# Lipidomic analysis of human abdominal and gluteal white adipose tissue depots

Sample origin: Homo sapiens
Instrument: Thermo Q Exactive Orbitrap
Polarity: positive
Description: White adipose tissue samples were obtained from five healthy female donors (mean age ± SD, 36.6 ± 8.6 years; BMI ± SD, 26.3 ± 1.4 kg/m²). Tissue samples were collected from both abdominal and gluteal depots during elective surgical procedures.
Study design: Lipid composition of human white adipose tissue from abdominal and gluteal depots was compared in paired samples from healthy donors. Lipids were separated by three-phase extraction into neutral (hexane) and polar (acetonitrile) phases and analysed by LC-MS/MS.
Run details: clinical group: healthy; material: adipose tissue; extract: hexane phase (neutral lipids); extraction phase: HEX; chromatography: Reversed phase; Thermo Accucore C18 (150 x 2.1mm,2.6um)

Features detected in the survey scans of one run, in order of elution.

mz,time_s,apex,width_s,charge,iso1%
862.6746,332,9.3e4,46,-,-
493.1229,332,8.4e4,123,-,-
304.1547,332,7.3e4,32,-,-
549.9186,335,1.3e6,67,-,-
948.7203,335,3.5e5,59,-,-
352.2463,335,2.2e5,341,-,-
840.6563,335,1.7e5,21,1,55
480.4269,335,1.5e5,96,-,-
1081.8030,335,1.4e5,64,-,-
845.6124,335,1.3e5,19,-,-
346.8807,335,1.1e5,526,-,-
528.4272,335,8.3e4,16,-,-
404.3011,335,7.5e4,62,-,-
259.1545,338,3.5e5,517,-,-
306.8521,338,1.8e5,552,-,-
572.9346,338,1.6e5,64,-,-
476.3076,338,8.5e4,115,-,-
294.2409,338,8.2e4,109,-,-
372.1666,338,8.0e4,83,-,-
479.3352,338,6.9e4,51,-,-
461.3641,340,5.3e5,62,2,48
904.6942,340,4.9e5,59,1,49
992.7464,340,3.2e5,64,1,58
554.4793,340,2.7e5,13,-,-
1036.7728,340,2.5e5,67,1,66
436.4000,340,2.1e5,51,-,-
371.1016,340,1.2e5,67,-,-
301.2935,340,1.2e5,654,-,-
479.1790,340,1.1e5,46,-,-
504.3892,340,1.0e5,195,-,-
507.3676,340,9.1e4,48,-,-
642.4708,340,8.8e4,229,-,-
544.4226,340,8.2e4,54,-,-
402.3582,343,1.4e6,11,1,25
783.5754,343,9.4e5,11,1,55
505.8924,343,7.7e5,64,2,39
860.6677,343,5.4e5,56,1,51
430.3898,343,2.9e5,11,-,-
405.3007,343,1.4e5,48,-,-
680.4818,343,1.1e5,27,-,-
907.7758,343,8.9e4,30,-,-
483.3776,345,9.7e5,59,1,24
816.6415,345,6.0e5,57,1,42
451.3196,345,1.7e5,13,-,-
499.0799,345,8.3e4,38,-,-
274.2744,345,7.6e4,152,-,-
773.6188,348,2.4e5,54,-,-
478.1789,348,2.3e5,62,-,-
949.7233,348,1.9e5,64,-,-
829.6175,351,3.1e5,24,1,57
392.3739,351,2.6e5,13,-,-
824.6616,351,2.3e5,24,1,62
298.3107,351,1.7e5,24,-,-
375.3473,351,1.2e5,40,-,-
427.2827,351,1.2e5,46,-,-
852.6917,351,7.5e4,13,-,-
372.3280,356,9.0e5,8,1,30
772.6154,359,5.7e5,56,-,-
728.5888,359,4.5e5,56,1,52
331.3209,359,1.8e5,16,-,-
348.3474,359,1.1e5,11,-,-
514.3768,359,9.2e4,251,-,-
302.1448,359,8.0e4,46,-,-
469.3932,359,5.9e4,24,-,-
338.3419,361,7.6e5,11,-,-
424.8977,361,1.6e5,841,-,-
641.5397,361,1.5e5,54,-,-
538.1455,361,8.5e4,35,-,-
580.4171,361,6.9e4,48,-,-
516.3918,361,6.0e4,56,-,-
504.3609,364,1.4e6,56,1,31
459.3029,364,9.6e5,59,1,31
481.2848,364,6.0e5,48,1,31
684.5620,364,5.0e5,51,1,38
497.2587,364,1.6e5,32,-,-
490.3454,364,1.5e5,46,-,-
519.3601,364,1.3e5,59,-,-
702.2146,367,1.2e6,14,1,65
322.1864,367,6.6e4,32,-,-
282.2796,367,6.5e4,22,-,-
457.2722,370,5.3e5,54,1,34
640.5363,370,3.7e5,54,-,-
451.3623,370,6.4e4,22,-,-
454.4627,372,8.3e4,16,-,-
453.8625,372,6.2e4,16,-,-
376.3150,375,4.8e5,16,2,56
476.3535,375,3.1e5,11,-,-
464.3746,378,1.5e6,51,1,31
596.5104,378,3.8e5,54,1,35
354.3008,378,2.8e5,16,-,-
801.5540,378,2.2e5,13,-,-
751.6221,378,2.0e5,27,-,-
822.4827,378,1.4e5,8,-,-
358.8545,378,9.8e4,304,-,-
766.6929,378,7.0e4,30,-,-
291.1955,378,6.7e4,272,-,-
552.3932,378,6.7e4,37,-,-
520.3639,378,6.3e4,14,-,-
579.9290,378,6.3e4,16,-,-
565.4055,381,4.5e5,11,-,-
661.4670,381,7.6e4,19,-,-
437.4361,381,7.1e4,19,-,-
507.1391,381,6.5e4,35,-,-
586.5422,381,6.0e4,53,-,-
324.3265,383,1.4e5,59,-,-
334.8761,383,1.0e5,483,-,-
546.4374,383,8.9e4,46,-,-
426.8424,383,8.6e4,274,-,-
683.3678,383,8.4e4,56,-,-
477.0976,383,7.7e4,131,-,-
656.5103,386,1.3e5,32,-,-
407.3141,386,8.9e4,43,-,-
293.1745,386,8.8e4,78,-,-
552.4842,389,3.3e5,56,1,39
423.3267,389,3.2e5,11,-,-
509.4617,389,1.1e5,48,-,-
551.3935,389,9.8e4,27,-,-
327.3457,389,9.4e4,40,-,-
901.8059,389,9.1e4,179,-,-
454.8661,389,7.6e4,27,-,-
634.8771,389,6.1e4,19,-,-
450.3376,391,8.3e5,11,1,39
472.3195,391,5.2e5,11,-,-
257.0999,391,1.1e5,104,-,-
317.8859,391,1.1e5,400,-,-
322.2723,391,7.7e4,53,-,-
386.3999,394,1.2e5,27,-,-
508.4581,396,3.3e5,53,-,-
554.4428,396,2.5e5,11,-,-
659.2882,396,1.2e5,64,-,-
283.2270,396,6.1e4,35,-,-
412.8537,396,5.9e4,42,-,-
447.3839,399,2.8e5,11,-,-
989.7646,402,8.7e4,11,-,-
266.1732,404,2.3e5,64,-,-
881.7587,404,1.3e5,80,1,58
503.4142,404,1.1e5,48,-,-
365.2781,404,8.8e4,56,-,-
404.3013,404,6.6e4,48,-,-
338.3422,407,8.5e5,13,1,19
400.4157,407,9.6e4,29,-,-
304.1548,407,7.2e4,21,-,-
853.7279,407,6.8e4,45,-,-
478.3900,410,1.1e6,58,1,30
471.2881,410,3.3e5,32,1,34
966.7972,410,1.1e5,37,-,-
253.1803,410,1.1e5,245,-,-
411.1197,410,8.4e4,48,-,-
488.3590,410,8.4e4,48,-,-
300.2173,410,8.2e4,99,-,-
879.7462,410,8.2e4,64,-,-
906.8460,410,7.5e4,125,-,-
456.1415,410,7.4e4,80,-,-
427.8473,410,6.5e4,59,-,-
611.5458,410,6.3e4,13,-,-
443.8331,410,6.1e4,103,-,-
454.8660,410,6.0e4,19,-,-
552.1979,412,1.1e6,32,1,49
509.3251,412,1.1e6,34,1,30
327.2534,412,8.8e5,40,1,21
502.4112,412,3.6e5,50,-,-
259.1330,412,9.6e4,333,-,-
283.2270,412,7.0e4,16,-,-
332.2800,412,6.2e4,37,-,-
252.1578,412,5.4e4,19,-,-
971.7530,415,1.6e5,37,-,-
460.3644,415,1.4e5,126,-,-
273.2622,415,1.4e5,948,-,-
371.1017,415,1.2e5,34,-,-
561.3390,415,1.1e5,29,-,-
294.2409,415,1.1e5,69,-,-
508.3678,415,1.0e5,11,-,-
372.1668,415,7.8e4,53,-,-
682.4990,415,7.3e4,34,-,-
326.3423,418,3.2e5,58,-,-
464.4319,418,3.0e5,50,1,35
467.3143,418,1.5e5,26,-,-
370.2954,418,6.4e4,16,-,-
507.3677,418,6.3e4,56,-,-
445.3324,420,2.0e5,29,-,-
612.1651,420,1.1e5,26,-,-
326.2330,420,8.1e4,296,-,-
272.9448,420,7.0e4,50,-,-
776.2335,423,1.0e6,11,1,72
964.7826,423,1.3e5,18,-,-
710.4918,426,3.8e5,11,-,-
687.4156,426,3.6e5,11,-,-
969.7385,426,1.1e5,18,1,74
746.5643,426,7.7e4,53,-,-
568.4588,428,4.3e5,11,-,-
420.4055,428,3.6e5,40,1,27
972.7569,428,9.7e4,34,-,-
427.3582,428,8.2e4,16,-,-
554.4188,428,6.8e4,34,-,-
267.2323,428,6.2e4,34,-,-
615.4881,428,6.1e4,96,-,-
668.5468,428,5.7e4,24,-,-
369.8884,431,1.3e5,320,-,-
403.3787,431,1.2e5,42,-,-
453.8623,431,7.7e4,234,-,-
